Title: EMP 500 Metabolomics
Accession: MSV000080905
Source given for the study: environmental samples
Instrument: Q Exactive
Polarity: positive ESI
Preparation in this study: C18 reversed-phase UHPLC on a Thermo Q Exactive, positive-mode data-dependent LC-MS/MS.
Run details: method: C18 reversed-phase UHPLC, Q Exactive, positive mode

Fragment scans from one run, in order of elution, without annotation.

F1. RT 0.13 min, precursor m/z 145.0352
56.9653|5
60.0449|1
69.0340|1
71.0494|2
81.0337|2
84.9598|100
85.0285|4
85.9632|3
97.0076|5
98.0966|1
99.0441|8
100.0757|1
100.1121|6
102.9703|26
116.9971|1
118.0652|2
118.9676|1
120.9809|12
121.9662|5
122.0193|73
127.0390|2
135.0077|1

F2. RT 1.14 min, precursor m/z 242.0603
67.0545|13
78.9971|4
86.0965|4
95.0491|3
97.0076|18
123.0232|3
151.0183|3
152.9975|3
157.0441|5
159.0232|9
173.0390|62
175.0547|3
176.9974|23
177.0334|9
185.9978|4
191.0494|100
192.0529|2
195.0081|3
201.0339|5
204.0084|2
219.0445|8
237.0550|2

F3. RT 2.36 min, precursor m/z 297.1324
81.0701|50
93.0700|58
95.0856|55
99.0443|42
105.0700|51
107.0856|49
113.0234|57
119.0857|48
121.1013|59
133.1011|43
145.1014|51
159.1168|54
205.1219|48
215.1072|61
215.1428|44
233.1152|100
233.1546|44
261.1126|61
261.1487|59
278.1025|64
279.1228|81
279.1602|43

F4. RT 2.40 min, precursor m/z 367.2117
81.0701|45
86.0966|45
93.0699|45
95.0493|43
95.0857|48
99.0442|47
107.0856|65
109.0650|50
119.0856|44
123.0808|45
125.0962|41
135.0806|47
149.0962|41
285.1845|50
303.1587|41
303.1950|42
313.1795|39
331.1537|41
331.1912|59
348.2197|45
349.2050|45
367.2158|100

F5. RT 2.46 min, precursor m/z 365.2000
81.0700|44
86.0966|38
93.0700|41
95.0491|38
95.0856|40
107.0856|98
109.0650|40
119.0857|41
121.1012|35
133.1012|42
135.0807|39
149.0964|37
159.1171|42
167.1068|80
283.1691|80
301.1440|36
301.1800|88
319.1916|39
329.1752|79
346.2021|38
347.1870|90
365.1999|100

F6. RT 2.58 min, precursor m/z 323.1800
81.0701|66
93.0700|52
95.0856|70
107.0856|73
119.0857|69
121.1012|56
133.1012|65
145.1013|55
149.0963|70
161.0961|67
171.1171|50
213.1276|53
217.1226|50
231.1383|75
259.1330|95
259.1693|66
287.1642|71
304.2272|68
305.1381|54
305.1748|72
306.1707|56
306.2066|100

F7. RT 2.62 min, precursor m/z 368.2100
81.0701|70
93.0699|70
95.0856|94
99.0441|75
107.0857|100
109.0649|58
109.1013|61
119.0857|72
121.1013|73
123.0806|56
125.0962|80
133.1014|68
135.0807|59
145.1014|65
149.0964|66
167.1070|97
229.1953|79
275.2008|58
285.1847|59
287.1643|81
333.1693|70
333.2073|56

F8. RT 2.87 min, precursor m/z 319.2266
81.0701|69
93.0699|44
95.0856|88
107.0856|54
109.1013|71
119.0856|59
121.1012|54
133.1013|54
145.1012|48
147.1169|78
159.1170|57
173.1326|49
175.1483|83
193.1224|55
221.1538|100
255.1755|60
255.2117|95
273.1860|49
273.2223|79
301.1807|81
301.2167|64
319.2297|63

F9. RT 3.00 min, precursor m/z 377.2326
67.0546|68
81.0701|100
93.0700|88
95.0493|45
95.0856|91
99.0805|60
105.0700|46
107.0856|90
109.0649|49
109.1013|89
119.0856|56
121.1013|91
123.0805|50
125.0963|77
131.0856|45
133.1012|73
135.1169|43
145.1014|48
147.1171|47
149.0964|49
187.1148|80
377.2371|96

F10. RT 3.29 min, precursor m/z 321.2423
81.0701|83
93.0700|51
95.0856|100
105.0700|48
107.0856|82
109.1013|81
119.0857|59
121.1013|70
123.1169|65
133.1013|77
135.1169|61
145.1014|51
147.1170|65
149.1328|47
159.1171|56
161.1328|45
173.1325|45
257.1905|76
275.2011|51
285.1853|66
303.1957|99
303.2325|92

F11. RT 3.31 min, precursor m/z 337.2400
69.0702|45
81.0701|84
93.0700|71
95.0856|96
105.0700|49
107.0856|89
109.1013|77
119.0858|60
121.1013|76
133.1013|68
135.1170|58
139.1119|88
145.1014|48
147.1170|68
153.0912|100
159.1170|51
273.1849|99
291.2314|49
301.1796|62
301.2161|78
319.1905|88
319.2277|77

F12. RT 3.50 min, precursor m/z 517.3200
81.0701|68
93.0700|84
95.0857|96
105.0699|46
107.0856|100
109.1014|93
119.0858|60
121.0650|40
121.1012|86
123.0806|39
125.0962|42
131.0860|47
133.1013|100
135.1169|54
137.0598|41
145.1017|56
147.1171|57
149.0962|53
151.1117|43
159.1172|49
171.1170|46
177.0549|100

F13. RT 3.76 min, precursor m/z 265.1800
67.0546|54
69.0702|37
81.0701|89
93.0700|50
95.0856|100
105.0701|37
107.0856|56
109.1014|74
119.0858|42
121.1013|70
123.1171|34
133.1012|38
135.1169|46
139.0754|52
145.1013|36
149.0962|35
153.0913|32
159.1174|34
201.1640|33
223.1486|35
247.1696|88
265.1819|62

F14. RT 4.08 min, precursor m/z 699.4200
81.0701|78
93.0700|52
95.0856|90
107.0856|93
109.1013|79
119.0857|60
121.1014|73
133.1013|69
145.1015|50
147.0806|57
147.1171|58
159.1171|52
171.1169|52
173.1328|48
251.1792|68
253.1951|64
269.1897|79
285.1845|50
297.1846|94
313.1799|61
315.1951|100
331.1899|50

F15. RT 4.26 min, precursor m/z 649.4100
93.0699|51
95.0856|80
107.0856|68
109.1013|77
121.1013|54
133.1014|74
145.1013|58
147.1170|60
159.1169|51
171.1171|57
173.1328|73
185.0963|85
187.1118|53
251.1798|55
253.1952|79
269.1901|90
271.2056|62
297.1844|55
299.2003|62
313.1798|62
315.1952|100
317.2110|85

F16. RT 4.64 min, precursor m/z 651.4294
81.0701|62
95.0856|87
107.0857|78
109.1013|88
119.0856|57
121.1012|71
131.0857|62
133.1013|87
147.1170|73
149.0964|66
159.1172|61
171.1170|57
173.1328|90
187.1121|78
211.1486|60
253.1952|100
255.2111|57
269.1899|63
271.2057|88
299.1999|83
315.1953|85
317.2108|92

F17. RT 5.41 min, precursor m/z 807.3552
71.0496|1
81.0701|1
93.0699|1
95.0491|3
95.0855|2
109.1012|1
113.0597|5
114.0630|2
133.1012|1
135.0417|71
136.0450|2
203.1040|2
247.0940|100
248.0974|4
359.1468|70
360.1506|5
471.1992|28
472.2035|3
583.2518|9
584.2552|1
695.3015|3
807.3615|3

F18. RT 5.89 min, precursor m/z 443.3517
57.0704|30
69.0703|56
71.0859|30
81.0700|83
83.0856|51
93.0698|41
95.0856|100
97.1013|40
107.0856|51
109.1014|63
119.0854|33
121.1013|43
123.1167|49
133.1013|64
135.1171|72
137.1329|30
147.1168|47
149.1327|30
161.1327|31
191.1792|46
425.3412|53
443.3488|65

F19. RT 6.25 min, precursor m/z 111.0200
52.9645|1
70.0655|4
83.0607|2
85.1164|2
87.0041|9
88.0043|100
89.0018|13
97.0095|74
98.0073|9
106.0147|3

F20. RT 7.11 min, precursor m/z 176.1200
108.0800|4
135.0314|4
135.0915|5
136.0987|5
159.0918|6
176.1188|100

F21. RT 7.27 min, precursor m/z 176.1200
54.0028|2
62.9725|2
94.0651|3
126.1502|3
135.0914|4
158.0708|6
159.0664|3
176.1184|100

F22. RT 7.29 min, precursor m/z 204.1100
121.0160|8
138.0550|28
139.0264|25
162.0429|100
162.1028|28
163.0865|9
163.0984|8
186.1027|9
187.8011|6
204.1136|67

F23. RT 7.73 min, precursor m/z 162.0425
59.0610|1
67.9426|1
90.9766|3
98.0000|5
121.0162|82
121.0762|4
122.0003|2
122.0709|3
122.0839|5
135.0916|2
139.0268|90
144.0807|2
145.0761|2
162.0427|100

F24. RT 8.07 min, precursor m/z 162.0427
90.9767|3
97.9998|2
120.0554|2
121.0162|82
121.0761|5
122.0002|3
122.0712|4
122.0834|6
126.0195|1
135.0918|2
139.0268|98
144.0814|2
145.0762|2
162.0429|100

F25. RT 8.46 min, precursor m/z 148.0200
64.9276|19
69.0338|9
72.9374|3
78.9972|4
88.9526|16
89.9398|4
97.0077|36
105.9537|9
106.9631|4
107.9505|6
113.9637|7
120.0237|14
121.9660|10
123.9644|100
124.0148|9
124.9678|4
125.9609|8
130.0080|12
130.9665|7
131.9744|5
138.0342|4
148.0186|21

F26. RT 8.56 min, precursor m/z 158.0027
55.9348|10
70.9421|1
72.9373|2
78.9972|8
88.9684|2
90.9477|2
97.0076|39
106.9919|45
107.9503|2
111.9683|8
114.9715|2
125.0025|100
125.9610|3
128.9507|11
129.9789|3
135.9453|5
146.9613|6
148.0184|1
153.9559|4
158.0028|2

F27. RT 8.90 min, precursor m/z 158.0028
55.9349|11
70.9420|1
72.9374|2
78.9972|7
88.9685|2
90.9477|3
97.0076|42
106.9920|43
107.9504|2
111.9683|7
114.9715|1
125.0025|100
125.9611|2
128.9507|11
129.9789|3
135.9454|6
146.9613|8
148.0186|2
153.9559|5
158.0030|2

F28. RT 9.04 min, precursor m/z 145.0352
56.9653|4
62.9295|6
71.0494|2
84.9599|100
85.0285|2
85.9633|2
86.0966|2
97.0077|8
99.0442|7
100.1121|3
102.9703|24
103.9557|4
104.0088|2
116.9720|3
118.0652|4
118.9675|3
120.0235|2
120.9809|12
121.9662|40
122.0193|97
127.0391|2
145.0358|1

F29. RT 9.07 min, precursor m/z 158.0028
55.9349|8
72.9374|1
78.9972|7
88.9685|1
90.9477|2
97.0077|40
106.9920|42
107.9505|1
111.9684|3
114.9716|1
125.0026|100
125.9610|2
128.9507|8
129.9788|1
135.9454|4
146.9613|6
148.0186|2
153.9559|3
158.0029|2

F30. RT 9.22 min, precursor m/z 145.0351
56.9653|4
62.9294|5
78.9972|2
84.9598|85
85.0283|2
85.9631|2
86.0967|2
97.0076|9
99.0441|5
100.1121|2
102.9703|21
103.9556|3
104.0086|2
116.9719|1
118.0651|4
118.9673|3
120.0235|3
120.9809|10
121.0272|2
121.9662|30
122.0193|100
127.0389|2
